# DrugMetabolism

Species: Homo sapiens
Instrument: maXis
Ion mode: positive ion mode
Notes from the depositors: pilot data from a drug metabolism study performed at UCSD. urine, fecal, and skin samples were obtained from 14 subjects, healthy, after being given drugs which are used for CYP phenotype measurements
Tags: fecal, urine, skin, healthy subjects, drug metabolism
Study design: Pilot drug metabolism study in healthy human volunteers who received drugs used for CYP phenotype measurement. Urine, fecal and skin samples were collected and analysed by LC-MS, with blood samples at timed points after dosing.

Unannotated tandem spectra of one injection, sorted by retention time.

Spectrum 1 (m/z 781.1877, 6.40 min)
m=184.0728 i=100; m=185.0767 i=5; m=356.0701 i=5; m=371.1065 i=4; m=372.1064 i=4; m=446.1213 i=3; m=778.5359 i=6; m=781.1859 i=32

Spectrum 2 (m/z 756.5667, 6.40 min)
m=184.0729 i=100; m=185.0769 i=6; m=612.5397 i=4

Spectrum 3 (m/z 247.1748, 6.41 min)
m=80.9443 i=5; m=117.1377 i=5; m=124.0861 i=100; m=148.0874 i=11; m=165.1133 i=8; m=247.1710 i=9

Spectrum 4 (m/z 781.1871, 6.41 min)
m=184.0732 i=100; m=185.0770 i=6; m=355.0691 i=3; m=371.0974 i=7; m=372.1005 i=4; m=373.0979 i=4; m=778.5372 i=5; m=779.5430 i=3; m=781.1882 i=32

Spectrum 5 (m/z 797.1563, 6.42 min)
m=184.0743 i=100; m=511.2484 i=12; m=652.5397 i=24; m=655.5585 i=10; m=667.5024 i=11; m=685.4299 i=11; m=793.5667 i=14; m=794.5121 i=17; m=794.5798 i=19; m=797.1639 i=17

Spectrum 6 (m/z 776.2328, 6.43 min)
m=184.0741 i=100; m=223.0690 i=15; m=281.0515 i=28; m=355.0704 i=40; m=357.0587 i=14; m=371.0995 i=43; m=372.1057 i=20; m=373.1045 i=13; m=429.0879 i=17; m=774.5506 i=18

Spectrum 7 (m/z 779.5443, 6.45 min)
m=184.0739 i=100; m=185.0797 i=4; m=297.0833 i=3; m=355.0684 i=3; m=371.1016 i=4; m=779.5403 i=4

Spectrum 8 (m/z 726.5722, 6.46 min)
m=184.0759 i=4; m=337.2735 i=14; m=361.2683 i=4; m=542.4914 i=9; m=585.5187 i=9; m=663.4468 i=5; m=666.4698 i=6; m=685.4355 i=100; m=686.4378 i=50; m=687.4476 i=19

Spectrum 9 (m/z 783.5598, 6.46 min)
m=184.0735 i=100; m=185.0782 i=5; m=780.5549 i=5; m=781.1852 i=4; m=781.5413 i=3

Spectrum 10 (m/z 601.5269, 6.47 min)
m=148.9352 i=7; m=179.0017 i=9; m=190.9028 i=7; m=197.0782 i=9; m=206.8921 i=8; m=219.1329 i=10; m=310.1322 i=7; m=426.2206 i=10; m=599.5137 i=13; m=601.5257 i=100

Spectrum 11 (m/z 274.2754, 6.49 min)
m=80.9458 i=37; m=155.9782 i=32; m=157.0899 i=42; m=157.1109 i=63; m=188.9663 i=65; m=218.8626 i=100; m=254.2478 i=40; m=256.2676 i=37

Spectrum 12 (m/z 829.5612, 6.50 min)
m=146.9818 i=22; m=184.0739 i=47; m=185.0798 i=10; m=194.0218 i=9; m=625.5122 i=10; m=645.4813 i=42; m=646.4938 i=24; m=769.4741 i=62; m=770.5071 i=12; m=829.5530 i=100

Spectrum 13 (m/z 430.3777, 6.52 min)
m=119.0899 i=28; m=125.0623 i=28; m=135.0820 i=45; m=154.9987 i=27; m=163.1137 i=45; m=165.0898 i=57; m=219.1355 i=53; m=247.1759 i=31; m=373.2954 i=28; m=430.3813 i=100

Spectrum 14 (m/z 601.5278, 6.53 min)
m=135.1037 i=12; m=164.9869 i=9; m=254.1211 i=10; m=279.0926 i=11; m=528.4399 i=11; m=598.3107 i=11; m=599.2558 i=10; m=599.3692 i=10; m=599.5076 i=13; m=601.5297 i=100

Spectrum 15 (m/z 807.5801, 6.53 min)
m=184.0727 i=100; m=185.0748 i=5; m=804.5511 i=7; m=805.5518 i=6; m=807.5744 i=24

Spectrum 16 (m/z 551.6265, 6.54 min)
m=80.9474 i=7; m=235.0840 i=9; m=298.3385 i=11; m=298.8336 i=10; m=360.0685 i=7; m=390.2578 i=8; m=488.1980 i=14; m=535.5396 i=8; m=548.5341 i=13; m=551.6313 i=100

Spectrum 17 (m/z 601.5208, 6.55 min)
m=183.1850 i=84; m=223.0940 i=84; m=245.8643 i=76; m=265.2760 i=97; m=284.8186 i=81; m=340.2618 i=97; m=371.1754 i=100; m=381.2134 i=86; m=409.2287 i=86; m=581.4489 i=89

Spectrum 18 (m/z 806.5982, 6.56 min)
m=184.0735 i=100; m=185.0770 i=5; m=804.5509 i=8

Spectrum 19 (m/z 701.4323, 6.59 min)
m=184.0731 i=100; m=337.2749 i=15; m=338.2856 i=3; m=701.4373 i=10

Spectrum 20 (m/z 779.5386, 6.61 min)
m=184.0739 i=100; m=185.0744 i=6; m=186.0798 i=4; m=385.2796 i=4; m=595.4748 i=4; m=616.4969 i=3; m=720.4611 i=4; m=777.5572 i=3; m=779.5343 i=8

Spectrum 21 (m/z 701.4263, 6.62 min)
m=184.0735 i=100; m=185.0739 i=7; m=337.2692 i=13; m=364.2577 i=3; m=559.5036 i=6; m=701.4343 i=13

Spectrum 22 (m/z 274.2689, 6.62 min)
m=112.0814 i=100; m=180.2023 i=76; m=212.1275 i=100; m=218.0590 i=67; m=231.0653 i=100; m=254.2468 i=69; m=256.2646 i=67

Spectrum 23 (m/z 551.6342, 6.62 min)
m=124.0862 i=7; m=142.9417 i=8; m=191.0680 i=8; m=207.9106 i=8; m=238.1163 i=11; m=248.9018 i=9; m=259.1647 i=9; m=311.3093 i=9; m=493.2190 i=9; m=551.6382 i=100

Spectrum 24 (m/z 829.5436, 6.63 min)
m=86.0948 i=15; m=184.0713 i=70; m=623.4939 i=23; m=624.5065 i=17; m=645.4859 i=47; m=646.4914 i=30; m=769.4800 i=60; m=770.4514 i=14; m=770.4739 i=17; m=829.5522 i=100

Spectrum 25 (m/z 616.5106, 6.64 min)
m=211.9689 i=59; m=230.1589 i=48; m=250.9107 i=50; m=269.1467 i=64; m=354.3911 i=52; m=455.9817 i=65; m=475.9831 i=100; m=559.2387 i=58; m=578.5829 i=50; m=612.3447 i=50

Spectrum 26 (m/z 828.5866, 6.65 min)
m=146.9831 i=14; m=184.0737 i=47; m=202.1830 i=11; m=645.4795 i=100; m=646.4907 i=39; m=647.5025 i=28; m=769.4786 i=37; m=770.4680 i=25; m=824.6620 i=10; m=825.4749 i=14

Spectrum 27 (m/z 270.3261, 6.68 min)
m=111.9488 i=79; m=161.0089 i=100; m=171.9686 i=91; m=254.2454 i=97; m=256.9472 i=55

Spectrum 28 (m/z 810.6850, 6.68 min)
m=184.0735 i=100; m=185.0759 i=8; m=806.5676 i=17; m=807.5737 i=22; m=808.5792 i=16

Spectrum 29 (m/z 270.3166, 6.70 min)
m=118.9730 i=7; m=148.0869 i=4; m=157.9913 i=7; m=186.2177 i=5; m=202.0003 i=9; m=268.2669 i=6; m=270.3178 i=100

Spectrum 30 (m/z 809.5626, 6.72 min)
m=184.0733 i=100; m=185.0771 i=10; m=805.5567 i=3; m=806.5690 i=55; m=807.5717 i=32

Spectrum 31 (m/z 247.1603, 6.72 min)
m=124.0879 i=100; m=125.0918 i=19; m=145.0798 i=5; m=148.0825 i=12; m=189.1145 i=8; m=191.0422 i=4; m=206.1326 i=10; m=230.1387 i=5; m=235.8949 i=5

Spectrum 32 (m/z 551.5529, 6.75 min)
m=142.9420 i=26; m=219.0359 i=20; m=267.8931 i=20; m=295.2352 i=29; m=297.3061 i=20; m=298.3455 i=100; m=373.1856 i=24; m=391.2415 i=33; m=529.3212 i=20; m=549.6865 i=24

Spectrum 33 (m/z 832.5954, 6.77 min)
m=146.9824 i=10; m=184.0721 i=75; m=624.5045 i=8; m=645.4896 i=17; m=646.4970 i=13; m=769.4794 i=12; m=770.4800 i=18; m=828.5553 i=100; m=829.5558 i=64; m=830.5511 i=60

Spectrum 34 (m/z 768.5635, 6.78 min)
m=184.0725 i=12; m=308.0060 i=14; m=330.2718 i=11; m=341.3054 i=21; m=431.7749 i=8; m=482.3154 i=11; m=627.5351 i=100; m=628.5464 i=39; m=629.5292 i=11; m=768.5650 i=39

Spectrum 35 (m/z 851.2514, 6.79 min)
m=207.0314 i=23; m=299.0732 i=21; m=300.0633 i=25; m=355.0670 i=96; m=357.0702 i=25; m=359.0290 i=21; m=371.1026 i=100; m=372.1088 i=20; m=373.0972 i=31; m=445.1246 i=28

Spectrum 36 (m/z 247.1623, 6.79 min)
m=80.9461 i=11; m=124.0865 i=100; m=125.0889 i=21; m=148.0801 i=9; m=181.9868 i=10; m=190.1158 i=10; m=193.1147 i=9; m=234.8701 i=9; m=240.8733 i=6; m=247.1647 i=6

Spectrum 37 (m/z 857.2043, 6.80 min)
m=357.0696 i=12; m=358.0736 i=11; m=371.1005 i=20; m=373.1003 i=9; m=673.5135 i=8; m=854.2538 i=11; m=854.5549 i=9; m=855.1368 i=11; m=855.2067 i=100; m=857.2087 i=77

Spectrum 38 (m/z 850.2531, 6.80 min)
m=299.0613 i=31; m=355.0705 i=100; m=356.0697 i=22; m=357.0665 i=21; m=359.0306 i=30; m=371.1027 i=96; m=372.1073 i=39; m=373.0965 i=24; m=429.0899 i=22; m=445.1265 i=29

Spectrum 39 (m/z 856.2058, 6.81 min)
m=281.0475 i=13; m=299.0628 i=13; m=355.0706 i=31; m=357.0665 i=26; m=358.0673 i=14; m=372.0921 i=17; m=373.0967 i=26; m=429.0852 i=17; m=447.1277 i=22; m=856.2056 i=100

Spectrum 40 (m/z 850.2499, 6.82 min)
m=223.0628 i=24; m=281.0506 i=36; m=299.0651 i=24; m=341.0186 i=28; m=355.0700 i=100; m=371.1005 i=76; m=372.1030 i=39; m=373.0984 i=34; m=429.0865 i=28; m=445.1220 i=63

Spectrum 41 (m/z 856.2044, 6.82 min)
m=281.0493 i=20; m=355.0644 i=31; m=356.0696 i=29; m=357.0703 i=31; m=371.1012 i=30; m=373.1092 i=22; m=448.1190 i=19; m=449.1164 i=17; m=854.5599 i=16; m=856.2009 i=100

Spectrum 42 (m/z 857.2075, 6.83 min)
m=146.9821 i=9; m=285.0081 i=9; m=297.0780 i=11; m=356.0735 i=16; m=358.0737 i=10; m=671.5063 i=9; m=854.5754 i=14; m=855.2075 i=100; m=855.6603 i=8; m=857.1996 i=60

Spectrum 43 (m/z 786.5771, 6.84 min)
m=184.0733 i=100; m=185.0762 i=6; m=782.5735 i=15; m=783.5703 i=20; m=784.5747 i=8

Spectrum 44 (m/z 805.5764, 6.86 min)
m=146.9839 i=4; m=184.0733 i=100; m=185.0740 i=4; m=621.4896 i=4

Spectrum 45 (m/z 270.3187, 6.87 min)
m=177.0440 i=42; m=186.2206 i=100; m=189.0321 i=52; m=210.9301 i=41

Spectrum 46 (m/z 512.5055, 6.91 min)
m=141.0494 i=11; m=142.9355 i=16; m=211.0939 i=12; m=227.8494 i=13; m=256.2663 i=17; m=274.8718 i=12; m=343.2079 i=13; m=376.9395 i=14; m=509.3101 i=19; m=512.5092 i=100

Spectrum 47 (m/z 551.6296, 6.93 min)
m=251.0088 i=7; m=298.3468 i=10; m=356.0792 i=9; m=381.1433 i=8; m=391.2009 i=8; m=392.3413 i=9; m=549.3710 i=9; m=549.4348 i=6; m=549.8995 i=7; m=551.6332 i=100

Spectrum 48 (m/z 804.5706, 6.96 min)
m=184.0742 i=100; m=185.0729 i=9; m=186.0762 i=4; m=745.4724 i=6

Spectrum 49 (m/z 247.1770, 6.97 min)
m=80.9476 i=20; m=124.0862 i=100; m=125.0887 i=12; m=148.0872 i=17; m=165.1105 i=3; m=189.1145 i=10; m=190.0772 i=4; m=206.1452 i=7; m=212.8771 i=5

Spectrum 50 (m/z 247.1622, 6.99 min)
m=80.9486 i=20; m=123.9683 i=4; m=124.0865 i=100; m=125.0752 i=4; m=125.0920 i=9; m=129.9878 i=4; m=206.1318 i=3; m=222.8602 i=3

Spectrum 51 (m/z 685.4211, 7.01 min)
m=182.0875 i=39; m=226.9486 i=37; m=249.1158 i=50; m=285.8108 i=37; m=286.1132 i=37; m=301.0779 i=34; m=317.2067 i=100; m=325.9262 i=37; m=432.0937 i=34; m=682.3984 i=38

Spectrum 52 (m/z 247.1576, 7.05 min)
m=80.9467 i=6; m=90.9775 i=8; m=120.9718 i=8; m=124.0865 i=100; m=125.0903 i=6; m=134.9590 i=5; m=147.9598 i=8; m=190.1060 i=8; m=206.9010 i=10; m=228.2297 i=6

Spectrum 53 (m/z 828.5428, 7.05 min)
m=165.1227 i=7; m=184.0668 i=14; m=645.4850 i=61; m=646.4763 i=11; m=769.4772 i=26; m=769.6025 i=8; m=770.4781 i=38; m=825.0023 i=11; m=826.7972 i=8; m=828.5468 i=100

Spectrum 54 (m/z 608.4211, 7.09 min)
m=123.0446 i=13; m=309.3307 i=8; m=355.3805 i=8; m=375.0105 i=8; m=375.7897 i=8; m=418.2184 i=8; m=463.2730 i=9; m=585.0147 i=9; m=605.4114 i=9; m=608.4132 i=100

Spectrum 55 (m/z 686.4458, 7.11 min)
m=127.0484 i=15; m=221.0878 i=18; m=280.8491 i=13; m=346.0969 i=14; m=366.1147 i=12; m=429.0807 i=20; m=601.2801 i=13; m=638.0626 i=12; m=683.0104 i=12; m=686.4378 i=100

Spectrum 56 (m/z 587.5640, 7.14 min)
m=190.9021 i=33; m=218.9102 i=33; m=248.8271 i=32; m=248.9863 i=45; m=299.1458 i=32; m=527.2438 i=33; m=530.3762 i=43; m=531.4911 i=66; m=580.5637 i=33; m=585.4500 i=100

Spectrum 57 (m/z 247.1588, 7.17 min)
m=80.9471 i=9; m=82.9441 i=6; m=104.9922 i=7; m=124.0872 i=100; m=125.0888 i=18; m=148.0853 i=20; m=165.1090 i=4; m=189.1124 i=15

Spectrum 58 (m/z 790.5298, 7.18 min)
m=184.0734 i=100; m=649.5139 i=32; m=652.5291 i=9; m=666.4884 i=13; m=674.9021 i=8; m=747.4999 i=9; m=786.5846 i=16; m=787.5726 i=24; m=787.6255 i=12; m=790.5347 i=18

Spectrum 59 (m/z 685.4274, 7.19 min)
m=350.9475 i=2; m=361.2195 i=2; m=418.9915 i=2; m=429.0598 i=3; m=430.0902 i=2; m=569.3818 i=3; m=656.9582 i=3; m=665.4601 i=2; m=683.4325 i=3; m=685.4341 i=100

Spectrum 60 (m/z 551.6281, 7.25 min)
m=184.8871 i=9; m=192.9152 i=8; m=216.9263 i=11; m=290.0562 i=12; m=296.3309 i=10; m=303.0882 i=11; m=336.1501 i=13; m=512.2683 i=10; m=527.0892 i=9; m=551.6310 i=100
